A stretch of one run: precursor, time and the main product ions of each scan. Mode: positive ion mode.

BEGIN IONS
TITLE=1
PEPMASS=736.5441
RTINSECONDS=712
266.0937 7
272.1083 7
281.2532 8
308.2949 21
309.2953 9
314.2120 6
327.0768 8
330.2690 7
347.9808 6
362.3451 15
363.3552 7
378.3487 7
403.1841 8
453.2227 10
579.3593 37
590.3771 7
593.3698 55
594.3755 25
654.4871 8
655.0026 6
679.4563 8
703.4659 6
715.5645 7
719.5134 100
720.5096 21
721.5291 31
733.4424 8
734.6296 6
END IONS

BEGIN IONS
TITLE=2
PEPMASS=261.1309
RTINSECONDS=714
190.1313 24
247.1395 9
258.1313 11
261.1327 100
END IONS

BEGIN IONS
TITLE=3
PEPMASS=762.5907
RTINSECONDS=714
283.2648 14
284.2596 6
295.1526 3
301.1468 4
303.3029 3
306.1372 4
326.2304 4
334.1630 4
340.3186 3
346.2706 4
482.3071 3
492.3403 3
494.4344 3
502.3187 3
505.4447 3
538.3317 4
558.3646 3
579.3449 3
591.4390 3
632.4479 3
650.4747 13
651.4654 10
652.4806 4
699.5851 3
705.4985 10
719.5176 5
759.6004 3
762.5942 100
END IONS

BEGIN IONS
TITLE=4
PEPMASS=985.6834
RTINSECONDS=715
221.0899 3
246.1444 3
300.2599 3
327.2922 4
330.1568 3
342.0143 3
356.0631 3
382.2280 3
453.2193 2
463.3782 3
505.1817 2
622.5896 4
647.3380 5
665.6329 5
674.3857 3
777.4420 3
796.7292 4
819.5425 3
868.6717 2
917.6844 3
921.7770 3
927.7098 4
953.1092 3
964.5641 2
981.6456 3
981.7609 3
983.8218 3
985.6731 100
END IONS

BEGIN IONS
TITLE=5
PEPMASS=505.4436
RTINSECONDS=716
173.1358 11
188.1459 24
241.1956 16
251.0449 21
278.2827 20
306.2043 14
339.2589 7
339.3000 12
343.1615 18
400.2236 16
407.3250 11
422.4446 26
424.4485 19
434.3906 40
435.3720 24
438.9841 19
451.4156 10
453.4437 17
502.3987 18
502.4343 22
502.4934 17
503.2767 33
503.3092 20
503.4343 37
503.4662 27
505.4423 100
END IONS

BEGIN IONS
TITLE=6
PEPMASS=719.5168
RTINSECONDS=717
195.0023 29
234.0646 14
249.1147 10
265.0816 12
327.0800 35
360.3363 12
378.2700 14
419.2178 17
453.2265 34
453.4185 17
454.2176 16
467.2234 17
519.4535 14
534.2158 14
579.3540 27
580.3732 23
593.3775 68
594.3746 13
595.3693 13
603.5483 11
653.4484 10
664.4665 11
673.9131 10
700.5492 14
705.4840 18
717.4888 14
717.5606 37
719.5131 100
END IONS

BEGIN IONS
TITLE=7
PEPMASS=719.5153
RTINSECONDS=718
182.1853 13
185.1031 15
195.0095 13
265.0840 11
296.2921 11
309.2942 12
327.0812 30
364.3673 14
392.3735 19
453.2263 39
454.2219 12
455.2175 10
463.9989 12
466.3723 12
467.2357 22
523.4644 16
523.5656 11
574.8868 15
579.3507 45
580.3675 11
593.3878 54
594.3859 27
661.1483 10
682.6005 16
716.6574 16
717.4833 27
717.5725 71
719.5197 100
END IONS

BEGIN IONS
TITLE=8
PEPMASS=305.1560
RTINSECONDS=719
259.2135 12
303.0886 6
303.1977 7
305.1582 100
END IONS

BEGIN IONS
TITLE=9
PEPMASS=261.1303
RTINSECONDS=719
175.1009 10
261.1328 100
END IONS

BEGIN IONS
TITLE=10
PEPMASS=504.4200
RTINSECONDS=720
221.1230 3
277.2893 4
279.1920 4
284.2419 3
285.2297 3
287.2780 2
292.1981 2
329.3059 4
367.2474 4
399.2248 4
422.4405 3
425.4105 4
431.2269 3
433.3180 2
434.3789 3
437.9726 2
453.4465 2
486.4198 2
487.4188 2
491.4073 4
501.3008 2
501.3374 2
502.4292 12
502.5109 4
504.4256 100
END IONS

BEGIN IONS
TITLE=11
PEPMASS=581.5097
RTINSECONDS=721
177.1229 10
185.2292 9
265.2525 10
282.2826 17
285.2354 13
294.2787 9
299.2011 10
301.2181 10
303.3145 10
304.2546 9
308.2994 9
317.2611 8
327.2195 9
328.2269 14
330.2817 11
350.3361 10
374.1897 15
415.3216 9
435.3903 10
463.4311 13
521.5273 11
539.3536 12
563.3517 15
564.5283 10
578.5513 15
579.4889 23
579.5553 16
581.5118 100
END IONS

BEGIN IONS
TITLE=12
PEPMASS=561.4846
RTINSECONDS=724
183.1592 8
199.1434 8
212.2096 7
214.1581 10
238.2178 7
245.2282 7
256.2079 13
266.8490 6
280.2772 7
281.3021 6
282.2781 100
293.1212 6
307.2603 6
308.2981 38
310.3113 82
324.1402 7
332.2857 9
350.3506 7
351.3083 7
396.3679 8
406.9748 7
501.4060 7
558.4786 9
558.5068 11
559.3692 17
559.4813 17
559.5225 13
561.4913 44
END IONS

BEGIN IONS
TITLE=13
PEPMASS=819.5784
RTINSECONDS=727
181.0908 16
198.9738 100
208.1037 12
236.9631 12
237.1006 13
327.2262 16
348.2300 12
348.2626 12
350.0347 14
441.2314 12
463.2360 22
515.2646 17
523.4789 12
537.2563 39
631.5642 12
668.3771 12
697.4571 12
709.5370 18
751.4526 26
752.4468 25
752.4811 17
753.4603 16
815.6536 12
816.4433 15
816.5433 20
817.4489 12
817.5660 25
817.6231 13
END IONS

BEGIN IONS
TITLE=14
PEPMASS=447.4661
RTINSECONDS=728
197.0670 2
203.1422 2
210.2235 2
252.9714 3
264.2682 3
266.2829 2
283.3123 8
284.2917 3
311.1391 1
316.2978 2
317.0961 2
362.1914 2
365.3925 13
366.3993 3
367.3846 1
374.1657 2
399.2520 2
402.2853 1
417.1408 1
444.3705 1
445.3307 3
445.4579 3
447.4653 100
END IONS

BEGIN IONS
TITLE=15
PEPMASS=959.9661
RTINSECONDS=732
248.1740 17
361.0647 20
400.2143 13
449.8646 14
459.1579 17
461.7702 18
509.4531 16
524.4694 13
540.0976 14
575.5010 14
632.2655 17
648.8280 20
653.3246 20
653.7636 17
657.9479 20
662.9571 14
693.5758 17
723.2319 20
757.5200 16
768.0033 14
850.8190 15
851.4207 13
896.7491 14
900.0159 13
902.7142 15
911.6277 15
922.0035 13
957.9941 100
END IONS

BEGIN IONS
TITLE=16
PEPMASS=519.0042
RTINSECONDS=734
178.8895 20
213.9270 20
229.9175 20
250.9489 37
276.9588 24
296.9935 20
309.0626 22
320.9691 20
321.9583 29
358.2937 25
360.0962 22
367.8243 19
386.4675 62
394.3260 23
395.4856 100
416.4634 22
432.4805 20
433.4717 44
436.7750 23
442.4823 59
451.4835 28
453.7657 20
489.4844 26
494.2853 24
495.8459 33
498.5014 30
513.9254 23
516.4842 20
END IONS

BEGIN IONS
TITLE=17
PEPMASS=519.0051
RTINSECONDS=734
180.9358 29
216.9800 38
232.9311 29
274.9734 30
300.0207 31
317.7795 35
336.0480 43
386.9817 31
387.3215 37
392.9665 29
410.3795 31
424.3148 30
424.4779 74
428.7908 31
433.4774 65
442.4795 100
451.4868 64
453.9518 43
454.2964 31
460.9530 32
464.7125 34
468.0923 29
479.7217 39
480.4813 30
480.9725 32
END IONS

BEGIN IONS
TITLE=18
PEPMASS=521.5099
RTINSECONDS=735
214.9273 13
225.0927 13
285.1828 15
298.2226 12
312.9662 15
339.9671 12
377.9770 27
386.4775 100
390.0984 12
395.4840 39
397.2325 14
404.4883 23
415.2808 12
420.2965 14
424.4773 90
433.4781 26
441.4883 22
441.9917 16
442.4937 35
451.4923 23
452.0008 13
452.4871 14
454.9307 14
459.1242 14
480.0322 15
480.9816 14
498.4933 20
507.4836 13
END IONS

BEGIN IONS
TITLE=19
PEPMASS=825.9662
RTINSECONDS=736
214.9317 7
232.9310 6
263.1818 6
297.8746 9
368.0073 7
390.6875 7
453.1984 6
460.7380 6
529.1935 6
531.2601 6
543.6896 6
576.2198 7
582.2928 7
587.3271 6
605.7321 6
629.7194 9
638.8829 8
674.3176 7
676.8759 7
679.6909 8
682.0508 7
687.5218 11
696.6312 6
710.2151 7
767.6420 7
775.3152 5
809.0070 9
825.9626 100
END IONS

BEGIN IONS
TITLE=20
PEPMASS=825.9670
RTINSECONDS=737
197.1386 5
217.9740 5
247.9339 5
295.0285 6
370.1368 6
406.7668 5
421.1978 5
525.6492 6
544.8226 5
554.4212 7
571.2426 6
581.9266 5
599.7603 5
664.6014 7
666.7831 6
667.0635 6
668.5646 7
672.9443 8
679.1588 5
682.5510 5
690.6233 5
691.0345 7
691.5386 5
705.1202 8
708.7167 6
815.2368 5
822.4557 6
825.9671 100
END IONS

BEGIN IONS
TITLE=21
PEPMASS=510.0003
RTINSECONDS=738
252.9312 21
266.9475 17
274.9643 22
312.1840 17
314.8522 26
331.1071 18
346.9470 18
348.9881 26
368.9754 42
378.7831 23
388.7544 23
395.4841 100
423.6791 26
424.4763 64
433.4866 22
437.8649 23
438.1961 18
442.4846 35
443.4934 19
444.9836 25
451.4919 63
456.7583 22
460.9892 17
475.2310 17
487.1543 27
505.1724 24
507.4479 24
507.7622 17
END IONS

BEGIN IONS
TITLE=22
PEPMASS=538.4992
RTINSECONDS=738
184.9965 20
204.9596 20
271.2288 22
274.8977 23
320.8187 21
352.0573 20
400.7635 25
404.4953 25
424.4752 100
432.0038 24
433.4733 17
433.9696 22
442.4844 28
444.9019 17
449.6674 19
451.2322 19
451.4919 63
457.7210 19
480.4849 42
488.9974 27
489.4852 28
490.5462 23
493.1129 19
496.9608 19
498.4843 46
507.4753 26
508.7748 19
516.4908 17
END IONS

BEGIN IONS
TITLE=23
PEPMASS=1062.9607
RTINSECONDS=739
230.8887 9
397.1236 8
543.2849 14
544.7557 11
725.4894 9
803.8038 10
821.9527 9
881.9880 11
898.0020 16
921.9863 9
943.6969 8
947.3411 12
975.9445 10
977.9426 22
978.0884 10
978.9537 15
995.9740 29
996.9743 9
1005.9546 15
1013.9432 15
1021.9308 53
1022.9578 25
1023.9532 21
1024.5024 9
1037.9170 11
1039.9449 100
1040.9561 40
1041.9415 15
END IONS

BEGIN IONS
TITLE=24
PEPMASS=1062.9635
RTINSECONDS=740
266.9134 16
313.1055 21
361.0371 10
473.2493 16
489.6770 10
513.4971 13
694.7911 12
711.6512 11
735.8919 13
789.9814 10
829.0787 13
835.5886 14
897.9985 20
915.9490 11
977.9608 18
978.9620 16
979.1558 13
995.9783 14
996.9545 23
1005.9519 44
1021.9327 100
1022.9247 36
1037.9397 12
1039.9393 90
1040.9370 46
1041.9486 12
1055.9946 9
1060.0367 14
END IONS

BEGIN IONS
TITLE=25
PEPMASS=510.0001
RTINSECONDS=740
266.9176 35
274.8161 23
311.9601 23
312.9643 23
319.9294 23
319.9856 26
320.8242 21
327.8587 18
379.7687 29
379.9986 25
381.0356 18
386.4758 22
388.7174 23
395.4822 100
395.9810 27
396.7531 20
407.2368 19
414.4666 20
421.8154 19
424.4793 56
426.7723 35
433.4777 34
442.4843 41
451.4839 43
456.2743 20
456.7677 20
463.1821 23
475.1281 19
END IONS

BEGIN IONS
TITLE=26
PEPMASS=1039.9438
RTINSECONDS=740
415.8829 14
562.2297 13
571.2070 13
581.8533 17
653.1021 14
680.5570 12
688.0132 16
764.9485 17
790.0072 12
794.0412 12
825.0226 14
843.9921 13
922.0104 27
943.9953 12
975.9506 16
977.9581 82
993.7598 17
995.9443 44
996.0175 18
996.9412 25
1005.9675 35
1019.9203 12
1021.9401 57
1022.0455 12
1022.9423 16
1023.9489 22
1037.9502 15
1039.9462 100
END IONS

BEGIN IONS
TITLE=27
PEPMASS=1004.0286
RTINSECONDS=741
188.9295 10
246.8613 13
301.8680 6
332.8169 7
508.3004 8
592.7523 7
655.7013 8
704.6081 8
719.9720 11
730.1396 12
740.7366 10
789.9615 7
798.9080 10
802.5165 7
829.9445 9
848.4812 9
869.3351 9
881.1181 8
897.9305 8
922.0031 16
923.6374 8
943.9929 100
945.0086 26
945.0569 11
946.0079 9
951.5791 13
957.0090 9
966.9680 12
END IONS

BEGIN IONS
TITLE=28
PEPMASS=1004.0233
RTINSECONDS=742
266.9163 8
285.0483 7
301.2136 7
318.8034 9
398.7446 8
511.0022 8
596.2300 6
633.0214 7
691.2758 9
727.5217 10
736.2197 8
778.9576 9
787.7362 7
789.9914 6
791.5891 9
811.0048 11
811.5828 10
855.0999 8
881.9744 7
886.4814 8
922.0090 20
936.4990 7
943.9893 100
944.2583 10
944.9973 21
946.0109 9
952.3396 8
1001.9584 8
END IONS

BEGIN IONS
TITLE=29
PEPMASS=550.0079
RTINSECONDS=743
186.0334 65
250.9229 45
302.8191 48
319.9298 63
321.9280 58
361.1898 44
361.9378 49
378.4470 52
384.4707 48
421.4806 50
421.7673 48
425.1823 45
431.4997 50
433.9441 47
440.0604 59
441.4978 90
453.9646 60
454.9292 51
474.9300 48
482.9959 69
502.2008 43
505.8231 51
528.4998 50
537.0026 54
543.9581 53
545.9628 100
END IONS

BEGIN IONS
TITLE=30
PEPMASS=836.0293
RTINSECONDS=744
308.9304 12
329.9998 13
331.0288 15
338.8335 14
494.8910 13
495.7554 18
525.2601 11
534.2328 16
576.6013 13
598.9695 15
612.6882 13
620.6486 11
630.5853 12
632.6700 13
653.5810 12
661.1929 15
661.6175 11
670.4426 11
677.6816 11
681.6937 20
689.0963 18
713.6180 17
744.4836 14
764.5080 15
782.3870 12
807.9967 100
809.0016 22
836.0384 92
END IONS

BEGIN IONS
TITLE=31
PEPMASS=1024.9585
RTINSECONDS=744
230.8914 15
278.9135 12
321.0136 10
457.2909 10
494.9068 13
496.3551 9
773.7124 11
806.2324 9
808.6967 10
825.9651 14
829.1930 9
870.0994 9
896.9378 11
922.0214 16
922.0865 13
923.0093 9
956.6865 16
983.9330 26
984.9414 9
985.9313 10
1001.9404 100
1002.9493 25
1003.9438 42
1005.9731 26
1007.1507 11
1011.8909 13
1011.9382 14
1013.9258 11
END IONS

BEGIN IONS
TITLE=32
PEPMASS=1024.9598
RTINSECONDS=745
284.9200 10
466.7985 11
531.5023 13
540.8380 11
678.0338 12
702.2833 12
789.9799 14
829.1726 12
887.1979 11
922.0444 22
923.0289 18
925.0312 12
943.9864 14
977.9328 12
983.9243 33
985.9401 18
993.9214 16
995.8981 10
1001.9498 100
1002.9501 30
1003.9402 61
1004.9526 27
1009.9205 14
1011.9030 17
1011.9812 17
1013.9524 17
1021.8942 13
1024.9664 27
END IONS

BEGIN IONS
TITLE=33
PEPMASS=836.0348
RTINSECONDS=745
274.8568 16
314.8271 14
354.4072 17
406.9227 12
421.2114 10
487.0692 14
490.8314 8
509.0202 9
537.4943 19
551.2283 16
594.6998 10
598.5099 13
616.5693 8
629.2982 8
633.5994 18
637.1167 16
637.9056 13
651.0004 15
664.1192 15
667.6879 22
670.5220 13
674.0176 10
681.3295 17
699.7039 9
808.0010 100
808.0962 8
809.0109 15
836.0361 49
END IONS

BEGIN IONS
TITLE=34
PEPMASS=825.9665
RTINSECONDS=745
303.0706 3
308.8391 2
339.0848 3
341.0463 3
396.8631 3
422.7987 2
467.9212 4
508.8693 6
543.2184 3
561.9449 3
583.9475 3
585.8507 5
609.6498 4
616.8072 3
619.0838 2
619.8738 3
631.7059 4
669.7694 3
675.6696 3
693.9393 3
693.9973 3
707.3303 3
720.7646 4
730.0911 2
786.0077 2
822.0221 11
823.0187 10
825.9649 100
END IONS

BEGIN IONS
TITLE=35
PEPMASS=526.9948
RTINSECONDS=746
229.0555 69
232.0284 42
258.0298 52
276.9339 54
324.8749 46
329.1816 47
335.0339 47
342.9799 57
364.8236 44
388.1666 58
393.3087 50
397.9643 55
398.7988 53
403.2715 53
404.4930 71
406.7262 47
421.3814 61
423.4719 44
424.4856 81
442.4778 100
451.4902 55
453.9491 73
455.7230 62
457.7946 43
465.0671 47
489.5214 80
490.0428 42
498.4996 80
END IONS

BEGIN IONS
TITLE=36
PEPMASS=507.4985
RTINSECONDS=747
221.9481 78
224.9551 55
318.9663 73
325.9815 52
326.7858 48
330.3332 69
330.9711 52
344.7701 45
356.8123 62
360.7829 54
395.4793 61
419.2881 83
422.7687 55
424.4677 100
430.5063 50
432.7678 72
436.4218 48
436.9507 65
442.4752 50
446.7666 50
446.9885 47
450.3525 59
451.5364 49
451.9213 64
453.7533 57
454.9298 49
461.4996 48
487.1566 68
END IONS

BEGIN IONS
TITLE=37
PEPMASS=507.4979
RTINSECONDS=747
195.0107 47
245.0035 38
310.3215 62
315.9592 45
329.0765 37
348.2987 38
350.9608 36
353.8570 37
361.9111 45
365.3174 40
376.9766 50
377.4673 88
386.4752 100
395.4830 95
406.1985 55
416.7487 49
424.4688 71
424.9633 38
425.2888 47
432.9887 35
436.7170 70
442.4853 73
447.2867 36
450.4831 42
453.7085 40
462.0095 35
480.4893 35
491.9323 39
END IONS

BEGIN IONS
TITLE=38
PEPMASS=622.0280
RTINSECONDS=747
218.9489 11
288.9908 7
290.0356 8
297.8576 6
322.0979 8
322.9437 7
341.0409 7
359.2410 10
381.2112 9
395.0349 9
403.3903 8
413.9790 14
414.4427 8
417.2681 10
433.8625 7
442.8878 7
453.0444 7
459.4132 9
470.8409 7
475.9906 9
477.9825 14
479.8753 14
486.9545 6
514.7609 6
540.0109 24
543.9690 7
570.0674 7
622.0284 100
END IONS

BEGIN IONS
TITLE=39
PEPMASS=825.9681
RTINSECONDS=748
255.9317 3
266.8874 3
333.9566 4
408.8851 2
504.2538 3
547.8866 3
552.0660 2
562.5936 2
581.9344 5
598.8370 2
602.6491 3
616.6999 2
622.8326 3
623.2504 3
631.9130 3
643.5237 3
652.7042 3
663.3052 3
670.8329 3
679.6466 2
685.8345 3
686.5346 2
695.9251 3
780.6282 2
822.0199 13
822.0796 3
823.0067 3
825.9645 100
END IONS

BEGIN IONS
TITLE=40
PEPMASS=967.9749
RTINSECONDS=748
437.4062 7
483.1750 6
499.2601 6
519.5043 7
588.4828 10
664.1104 8
683.8132 8
701.5715 8
723.1038 8
766.8168 7
778.6820 9
783.9908 6
788.3954 7
821.1700 7
857.7083 10
861.0576 9
895.9591 7
896.5873 7
908.0199 10
909.6472 8
922.0098 100
923.0087 20
925.9480 9
927.9282 7
945.9450 9
949.4438 9
950.4879 12
951.4544 8
END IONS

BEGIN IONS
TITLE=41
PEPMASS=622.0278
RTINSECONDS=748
251.0536 11
295.1016 11
304.7708 9
338.1855 9
343.1668 11
360.1485 6
366.8838 12
373.0573 11
388.7555 11
391.9631 5
425.7959 6
430.8923 8
433.9640 8
440.4215 10
447.6777 10
475.9754 6
476.7282 12
484.7068 7
515.6271 9
537.7618 10
540.0092 24
542.0091 6
553.0226 6
558.0167 5
560.6216 8
560.9896 4
569.0040 9
622.0313 100
END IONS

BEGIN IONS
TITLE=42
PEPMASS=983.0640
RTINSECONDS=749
297.9106 6
420.3078 15
425.8553 10
441.7994 9
449.1051 8
521.1495 11
523.9600 9
575.8654 10
600.6620 7
636.9037 12
668.8140 6
669.0511 8
677.7267 7
725.9460 14
732.7195 11
790.0025 18
809.6923 12
827.2181 7
856.3851 9
922.0058 100
923.0035 24
923.1149 6
924.0233 13
925.0292 6
943.9978 12
944.0649 6
944.9835 6
945.6436 5
END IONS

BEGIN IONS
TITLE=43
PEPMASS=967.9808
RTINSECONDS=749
444.9038 11
519.5071 9
597.9275 8
662.6262 10
706.1263 9
728.7833 10
753.3369 8
754.4988 9
790.1041 11
799.8447 23
830.5963 10
851.8301 11
857.3253 10
879.3822 14
901.9786 11
902.5381 10
907.9443 8
915.9600 8
918.6659 10
922.0156 100
922.9911 32
925.9329 10
941.4850 20
948.9600 14
949.0190 12
949.9660 29
950.4623 13
950.9686 11
END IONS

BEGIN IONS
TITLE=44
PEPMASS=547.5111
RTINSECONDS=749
166.9392 100
271.0400 35
319.9788 69
331.8826 43
331.9961 34
334.0793 38
341.9344 65
347.0233 76
358.8979 39
374.9127 33
375.9942 60
396.2635 36
432.0058 53
439.4705 49
445.1863 50
446.7438 58
453.7609 66
453.9427 46
484.9243 32
490.8302 50
507.5185 97
508.9992 61
512.1466 51
512.9124 38
515.0306 48
545.6735 34
END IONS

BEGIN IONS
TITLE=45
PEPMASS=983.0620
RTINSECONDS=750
407.8972 7
482.4730 10
484.8011 6
491.7949 6
524.7490 7
526.5021 10
528.4963 6
528.9078 6
574.6545 5
592.7291 11
615.1432 14
662.8083 10
681.6488 6
682.6534 9
704.8821 9
748.7146 5
789.9924 5
816.6702 7
846.4568 5
853.3588 5
856.7454 9
869.5495 6
880.8252 7
882.0493 6
922.0044 100
923.0154 15
924.0648 13
943.9777 5
END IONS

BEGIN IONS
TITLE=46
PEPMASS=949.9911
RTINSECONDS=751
243.0316 17
409.7728 22
428.8361 13
498.9890 22
634.8839 13
679.5292 10
703.3442 15
704.1374 14
709.2926 16
761.1631 20
768.9448 12
793.0885 14
800.5238 18
826.6309 11
837.3519 14
838.0517 11
859.3081 14
872.3966 16
902.0058 18
904.0469 12
922.0064 100
923.0142 24
941.0027 31
941.4780 19
942.0085 15
944.9604 20
946.0015 68
949.9901 15
END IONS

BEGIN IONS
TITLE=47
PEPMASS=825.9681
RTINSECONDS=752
227.7904 4
251.9226 4
286.8947 2
480.8813 3
498.8555 2
508.9262 2
519.7975 2
522.0016 3
537.6716 2
571.1074 2
582.9238 2
583.8098 2
592.9961 4
627.7254 2
630.0350 3
631.2160 5
632.7152 2
648.9677 3
658.6599 2
693.9305 2
700.7405 2
719.9517 2
720.0582 2
754.6329 2
822.0242 5
823.0508 4
824.0268 2
825.9660 100
END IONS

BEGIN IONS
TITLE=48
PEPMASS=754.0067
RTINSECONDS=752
292.9818 7
358.8387 4
410.8663 8
418.8792 9
427.0398 6
427.9194 6
451.0683 6
464.7733 4
466.3293 7
496.2933 6
511.6687 6
518.7866 7
544.7441 8
547.8770 11
556.9952 10
559.9540 4
579.9434 7
585.4312 9
586.0787 4
599.9374 5
622.8907 7
632.6848 5
646.8900 7
704.9246 5
711.9564 100
712.9653 28
713.9642 48
714.9575 16
END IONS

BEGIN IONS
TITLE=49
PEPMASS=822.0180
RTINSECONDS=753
369.1662 9
370.9921 8
394.8328 10
400.9702 5
487.8720 12
493.2110 15
539.0420 8
552.9539 8
555.8134 6
580.8888 10
597.3248 8
674.6851 5
712.9456 8
822.0120 100
END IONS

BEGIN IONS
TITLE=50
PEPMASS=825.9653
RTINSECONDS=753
214.0536 5
253.1438 3
292.8631 6
314.8918 3
354.8880 3
448.8721 5
461.7486 2
462.9062 3
486.8721 4
519.7587 5
527.8021 3
537.5871 2
561.9187 4
577.6970 4
582.9244 7
602.9207 4
603.0051 3
618.8826 5
632.9016 4
638.8716 4
644.4507 5
690.0018 3
697.6402 3
732.5667 2
821.9986 11
822.0431 4
823.0300 5
825.9700 100
END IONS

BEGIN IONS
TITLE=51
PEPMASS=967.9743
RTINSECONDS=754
395.3078 10
424.4569 13
425.8293 10
461.1820 10
563.9272 12
568.0641 10
595.2174 9
622.9722 8
626.2513 12
693.6323 8
714.1414 9
715.5229 11
766.7271 12
789.9665 14
792.6097 9
819.5131 10
821.2529 7
831.6656 11
839.5258 10
876.3403 10
922.0143 100
923.0140 37
924.0008 8
949.4803 13
949.9770 19
950.5165 9
950.9431 10
967.9821 8
END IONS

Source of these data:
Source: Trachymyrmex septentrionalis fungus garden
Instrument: maXis
This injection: material: fungus garden; extract: dichloromethane/methanol; method: C18 reversed phase, ESI, maXis Q-TOF
Data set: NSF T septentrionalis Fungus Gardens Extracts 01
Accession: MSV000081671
